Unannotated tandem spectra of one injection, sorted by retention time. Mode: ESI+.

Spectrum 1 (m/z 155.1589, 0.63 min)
# M/Z I(rel)
1 155.1588 100
2 121.0977 77
3 92.0601 30
4 91.0539 16

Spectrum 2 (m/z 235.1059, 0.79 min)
# M/Z I(rel)
1 235.1048 100
2 229.9275 5
3 217.1578 3
4 217.1209 5
5 193.1212 3
6 189.0895 3
7 179.1057 3
8 175.1105 5
9 151.0386 49
10 111.0532 16

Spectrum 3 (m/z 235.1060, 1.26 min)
# M/Z I(rel)
1 235.1048 100
2 217.1581 3
3 217.1214 3
4 189.0897 2
5 179.1061 3
6 175.0744 3
7 151.0741 2
8 151.0385 53
9 133.1004 2
10 111.0531 19

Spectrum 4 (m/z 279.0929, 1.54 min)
# M/Z I(rel)
1 279.0929 100
2 219.0569 2
3 204.0439 4
4 156.9780 2
5 117.9150 2
6 111.8552 2
7 69.0510 2
8 57.0719 1

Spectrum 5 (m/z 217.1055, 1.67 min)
# M/Z I(rel)
1 217.1041 100
2 199.1480 1
3 199.1112 2
4 199.0756 2
5 189.1271 1
6 189.0905 2
7 175.1117 1
8 175.0759 2
9 161.0964 1
10 159.1165 2

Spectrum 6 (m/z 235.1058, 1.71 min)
# M/Z I(rel)
1 235.1058 100
2 217.1581 3
3 217.1228 3
4 207.0536 3
5 189.1263 3
6 189.0904 2
7 175.0754 3
8 151.0385 54
9 133.1008 3
10 111.0532 19

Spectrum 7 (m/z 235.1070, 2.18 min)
# M/Z I(rel)
1 235.1044 100
2 217.1577 4
3 217.1209 3
4 217.0837 3
5 207.0535 3
6 193.1208 3
7 189.0902 3
8 175.1481 2
9 151.0386 49
10 111.0532 17

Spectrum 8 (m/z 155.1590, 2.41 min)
# M/Z I(rel)
1 155.1589 100
2 131.9740 26
3 121.0978 69
4 113.9634 14
5 109.0646 3
6 92.0602 25
7 91.0539 16
8 90.9474 3

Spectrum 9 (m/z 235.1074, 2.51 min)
# M/Z I(rel)
1 235.1046 100
2 217.1560 3
3 217.1205 4
4 217.0840 2
5 189.0896 2
6 179.1053 3
7 175.0737 3
8 151.0386 52
9 133.1000 2
10 111.0532 18

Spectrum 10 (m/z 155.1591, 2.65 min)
# M/Z I(rel)
1 155.1588 100
2 121.0978 71
3 92.0601 28
4 91.0539 15

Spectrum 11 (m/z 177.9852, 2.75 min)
# M/Z I(rel)
1 175.0979 29
2 154.9687 53
3 119.0846 100
4 119.0484 76
5 104.9627 29
6 101.0630 27
7 91.0539 78
8 76.0290 31
9 58.9161 25
10 57.9959 25

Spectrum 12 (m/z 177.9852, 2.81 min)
# M/Z I(rel)
1 163.1433 31
2 160.0741 53
3 154.9808 30
4 154.9680 56
5 145.9445 29
6 119.0843 100
7 119.0485 92
8 91.0534 96
9 90.9010 34
10 75.8980 30

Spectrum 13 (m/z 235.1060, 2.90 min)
# M/Z I(rel)
1 235.1069 100
2 217.1234 3
3 207.0535 3
4 189.0920 3
5 182.8546 2
6 175.1108 2
7 159.1163 2
8 151.0386 53
9 133.1019 2
10 111.0532 17

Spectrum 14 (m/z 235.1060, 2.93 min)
# M/Z I(rel)
1 235.1068 100
2 222.8612 2
3 217.1231 3
4 217.0859 2
5 207.1010 2
6 207.0548 2
7 171.8000 1
8 151.0385 48
9 111.0531 18

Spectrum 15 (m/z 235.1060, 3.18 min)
# M/Z I(rel)
1 235.1067 100
2 228.0774 2
3 217.1575 4
4 217.1238 2
5 207.0545 3
6 189.1281 3
7 175.1112 3
8 175.0760 2
9 151.0388 55
10 111.0533 19

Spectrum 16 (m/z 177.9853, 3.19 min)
# M/Z I(rel)
1 160.9054 33
2 160.0759 69
3 154.9837 33
4 154.9696 66
5 135.1803 33
6 119.0855 100
7 119.0493 97
8 91.0546 82
9 87.1011 30
10 80.9659 27

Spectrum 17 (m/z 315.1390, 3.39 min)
# M/Z I(rel)
1 315.1390 61
2 193.1022 100
3 171.1203 29
4 170.0862 3
5 149.1122 3
6 127.1306 5

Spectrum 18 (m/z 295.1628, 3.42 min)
# M/Z I(rel)
1 295.1628 100
2 277.1529 4
3 173.1259 22
4 172.1239 24
5 171.1205 22
6 106.0363 1
7 105.0332 1

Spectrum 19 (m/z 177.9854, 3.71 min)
# M/Z I(rel)
1 173.9151 27
2 154.9692 38
3 154.1375 29
4 132.1459 34
5 122.0838 36
6 119.0853 100
7 119.0488 61
8 111.8479 27
9 91.0543 63
10 84.9893 34

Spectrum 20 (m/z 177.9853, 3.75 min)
# M/Z I(rel)
1 132.9252 35
2 119.0851 84
3 119.0488 100
4 108.8781 33
5 99.9908 29
6 91.0537 67
7 66.0259 30
8 63.0636 26
9 59.9240 26
10 57.9879 35

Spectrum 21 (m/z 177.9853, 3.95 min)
# M/Z I(rel)
1 119.0854 100
2 119.0491 69
3 103.8988 31
4 91.0541 71
5 67.0474 27
6 66.0464 26

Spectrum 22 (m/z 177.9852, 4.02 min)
# M/Z I(rel)
1 154.9692 48
2 127.8453 27
3 119.0859 77
4 119.0489 100
5 91.0538 42
6 59.9265 26

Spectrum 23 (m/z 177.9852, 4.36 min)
# M/Z I(rel)
1 170.8055 29
2 160.0756 29
3 154.9699 60
4 150.0915 51
5 144.1472 27
6 119.0853 100
7 119.0496 58
8 119.0298 31
9 111.9057 28
10 91.0544 47

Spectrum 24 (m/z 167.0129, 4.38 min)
# M/Z I(rel)
1 152.0598 33
2 149.0954 100
3 149.0593 39
4 143.9667 61
5 139.1808 29
6 125.0590 34
7 121.1003 59
8 121.0643 76
9 107.0851 78
10 57.0474 32

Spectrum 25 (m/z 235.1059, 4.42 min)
# M/Z I(rel)
1 235.1048 100
2 217.1584 3
3 217.1206 3
4 189.0885 2
5 164.2036 2
6 151.0384 47
7 111.0532 18
8 83.9291 2
9 82.8895 2
10 68.0670 2

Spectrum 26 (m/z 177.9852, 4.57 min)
# M/Z I(rel)
1 154.9692 34
2 128.9858 27
3 119.0850 92
4 119.0485 100
5 109.0911 31
6 91.0540 47
7 85.9248 29
8 66.9882 27

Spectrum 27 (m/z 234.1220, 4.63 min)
# M/Z I(rel)
1 234.1220 100
2 177.9106 2
3 170.8077 2
4 151.1710 2
5 151.0381 4
6 63.0413 2
7 57.9061 2

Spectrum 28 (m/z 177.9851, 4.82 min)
# M/Z I(rel)
1 167.9312 38
2 142.9649 31
3 119.0851 90
4 119.0487 100
5 107.9684 32
6 91.0539 61
7 85.9844 33
8 76.0873 31
9 60.9623 31
10 55.9152 32

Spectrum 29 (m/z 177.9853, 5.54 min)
# M/Z I(rel)
1 160.0755 61
2 135.9387 36
3 128.0415 35
4 125.9987 38
5 119.0852 94
6 119.0488 90
7 91.0541 100
8 76.0236 38
9 70.0353 43

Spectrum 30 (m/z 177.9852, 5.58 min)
# M/Z I(rel)
1 154.9681 32
2 119.0856 71
3 119.0489 100
4 115.9684 27
5 91.0543 49
6 70.9668 27
7 67.0840 30

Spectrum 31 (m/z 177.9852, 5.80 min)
# M/Z I(rel)
1 163.1967 43
2 128.9766 47
3 119.9192 43
4 119.0850 89
5 119.0493 87
6 95.8668 48
7 91.0541 100
8 66.9222 51
9 62.0872 46
10 61.8981 48

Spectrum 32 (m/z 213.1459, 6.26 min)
# M/Z I(rel)
1 213.1461 100
2 195.1013 4
3 159.2008 2
4 152.0250 2
5 138.0527 2
6 103.1019 2
7 95.9209 2

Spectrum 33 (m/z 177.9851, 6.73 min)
# M/Z I(rel)
1 140.8640 29
2 119.0850 45
3 119.0488 100
4 91.9240 34
5 69.9604 29

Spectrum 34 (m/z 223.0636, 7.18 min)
# M/Z I(rel)
1 223.0630 100
2 210.9893 1
3 207.0312 6
4 206.2363 1
5 205.1212 2
6 195.0784 1
7 177.1267 2
8 176.9082 1
9 163.1109 2
10 139.1261 2

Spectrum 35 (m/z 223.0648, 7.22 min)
# M/Z I(rel)
1 223.0615 100
2 205.1221 31
3 182.8422 14
4 177.0911 13
5 165.0915 15
6 164.0081 12
7 144.0614 12
8 131.1274 13
9 78.0085 12
10 52.9870 11

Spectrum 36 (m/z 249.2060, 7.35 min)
# M/Z I(rel)
1 231.1348 100
2 214.0666 90
3 133.8955 87
4 102.9450 91

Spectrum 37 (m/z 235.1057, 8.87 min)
# M/Z I(rel)
1 235.1057 100
2 152.0420 2
3 151.0388 58
4 111.0533 21

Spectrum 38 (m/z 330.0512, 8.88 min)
# M/Z I(rel)
1 330.0511 18
2 325.0458 100
3 307.0353 72
4 289.0234 5

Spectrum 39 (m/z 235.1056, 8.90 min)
# M/Z I(rel)
1 235.1055 100
2 151.0386 47
3 111.0532 18

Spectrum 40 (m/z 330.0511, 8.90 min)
# M/Z I(rel)
1 330.0510 17
2 325.0456 100
3 307.0350 63
4 289.0236 4

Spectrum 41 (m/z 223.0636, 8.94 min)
# M/Z I(rel)
1 223.0608 100
2 205.1216 45
3 205.0836 31
4 204.1691 35
5 164.1691 38
6 112.8479 28
7 72.9492 25
8 71.0567 27
9 66.9700 29
10 63.9066 34

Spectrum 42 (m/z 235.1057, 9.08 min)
# M/Z I(rel)
1 235.1054 100
2 151.0385 46
3 111.0532 15

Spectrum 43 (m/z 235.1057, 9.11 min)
# M/Z I(rel)
1 235.1056 100
2 151.0386 43
3 111.0532 16

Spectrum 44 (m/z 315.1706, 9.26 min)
# M/Z I(rel)
1 315.1708 100
2 186.1648 4
3 171.0893 7
4 170.0856 82
5 155.1122 3
6 154.1084 43
7 153.1022 4
8 114.9611 4

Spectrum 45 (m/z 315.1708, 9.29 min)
# M/Z I(rel)
1 315.1705 100
2 186.1647 4
3 171.0890 7
4 170.0855 91
5 155.1120 4
6 154.1083 49
7 153.1022 5
8 114.9611 5

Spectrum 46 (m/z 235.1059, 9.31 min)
# M/Z I(rel)
1 235.1056 100
2 151.0386 48
3 111.0532 17

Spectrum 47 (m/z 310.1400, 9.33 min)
# M/Z I(rel)
1 310.1386 100
2 181.1331 2
3 176.0546 2
4 170.0852 35
5 169.0789 60
6 154.1081 15
7 153.1018 35
8 115.9672 2
9 114.9605 4

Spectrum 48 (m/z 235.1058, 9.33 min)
# M/Z I(rel)
1 235.1057 100
2 151.0387 47
3 111.0533 17

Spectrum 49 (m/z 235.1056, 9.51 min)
# M/Z I(rel)
1 235.1055 100
2 151.0385 49
3 111.0532 17

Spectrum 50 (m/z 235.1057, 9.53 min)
# M/Z I(rel)
1 235.1056 100
2 151.0386 47
3 111.0532 17

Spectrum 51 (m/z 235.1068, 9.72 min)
# M/Z I(rel)
1 235.1056 100
2 151.0385 50
3 111.0531 19

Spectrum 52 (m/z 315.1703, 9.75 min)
# M/Z I(rel)
1 315.1700 100
2 187.1111 3
3 186.1646 4
4 170.0851 63
5 154.1080 33
6 153.1019 3
7 114.9606 3

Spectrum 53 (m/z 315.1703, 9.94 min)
# M/Z I(rel)
1 315.1703 100
2 187.1112 3
3 186.1641 3
4 170.0853 66
5 154.1082 32
6 153.1022 3
7 114.9611 3

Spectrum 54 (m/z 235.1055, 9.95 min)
# M/Z I(rel)
1 235.1056 100
2 151.0385 52
3 111.0531 18

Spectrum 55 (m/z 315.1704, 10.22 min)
# M/Z I(rel)
1 315.1700 100
2 187.1113 7
3 186.1647 3
4 170.0853 65
5 154.1081 35
6 153.1021 4
7 114.9611 3

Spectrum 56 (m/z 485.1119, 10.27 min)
# M/Z I(rel)
1 485.1102 100
2 462.4160 7
3 432.4252 7
4 335.7716 6
5 311.2529 6
6 152.0267 6
7 92.9915 8
8 76.9793 6
9 76.8743 6
10 65.9215 7

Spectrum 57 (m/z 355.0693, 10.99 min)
# M/Z I(rel)
1 355.0692 80
2 304.9983 5
3 303.0195 46
4 286.9883 24
5 285.0090 74
6 268.9777 35
7 114.0730 22
8 109.0676 3
9 91.0569 100
10 73.0464 8

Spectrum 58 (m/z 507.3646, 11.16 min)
# M/Z I(rel)
1 327.2880 25
2 314.7802 25
3 251.1250 52
4 205.1241 21
5 204.8542 24
6 195.0988 100
7 123.1160 26
8 90.0653 28
9 89.0596 51
10 73.8901 21

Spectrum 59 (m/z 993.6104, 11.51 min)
# M/Z I(rel)
1 993.6092 100
2 735.4241 6
3 682.3768 5
4 681.3794 11
5 536.3273 6
6 535.3226 20
7 482.2814 6
8 481.2760 21
9 313.2372 12
10 201.1123 4

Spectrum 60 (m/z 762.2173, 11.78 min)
# M/Z I(rel)
1 361.0251 72
2 359.0283 29
3 302.0588 33
4 301.0580 100
5 300.0612 55
6 299.0607 65
7 241.0914 31
8 239.0944 37
9 167.0551 66
10 91.0569 35

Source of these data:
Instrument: LTQ Orbitrap Elite
Sample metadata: run type: blank
Title: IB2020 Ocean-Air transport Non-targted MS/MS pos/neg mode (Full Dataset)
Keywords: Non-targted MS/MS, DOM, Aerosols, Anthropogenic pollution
